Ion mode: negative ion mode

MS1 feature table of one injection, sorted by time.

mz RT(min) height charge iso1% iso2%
299.818 17.96 2.2e1 - - -
626.634 17.96 2.1e1 - - -
738.554 17.96 1.9e1 - - -
274.848 17.96 1.8e1 - - -
132.869 17.96 1.6e1 - - -
550.655 17.96 1.5e1 - - -
379.782 17.97 3.7e1 - - -
459.733 17.97 2.5e1 - - -
800.556 17.97 1.7e1 - - -
478.704 17.97 1.5e1 - - -
145.929 17.98 4.5e1 - - -
424.777 17.98 3.8e1 - - -
533.708 17.98 3.1e1 - - -
369.758 17.98 2.1e1 - - -
162.932 17.98 1.8e1 - - -
541.704 17.99 5.1e1 - - -
334.790 17.99 5.0e1 - - -
554.703 17.99 3.1e1 - - -
607.665 17.99 2.8e1 - - -
804.516 17.99 1.5e1 - - -
780.531 17.99 1.3e1 - - -
671.634 17.99 3.7e1 - - -
683.639 17.99 3.1e1 - - -
457.757 17.99 1.9e1 - - -
621.642 17.99 1.9e1 - - -
724.604 17.99 1.8e1 - - -
328.809 17.99 1.8e1 - - -
455.773 18.00 2.4e1 - - -
681.614 18.00 2.2e1 - - -
798.523 18.00 1.9e1 - - -
716.625 18.01 3.8e1 - - -
376.788 18.01 2.4e1 - - -
508.716 18.01 2.3e1 - - -
117.930 18.01 2.2e1 - - -
552.647 18.01 1.9e1 - - -
216.872 18.01 1.5e1 - - -
424.786 18.02 4.9e1 - - -
362.774 18.02 2.4e1 - - -
335.793 18.02 2.2e1 - - -
771.553 18.02 2.1e1 - - -
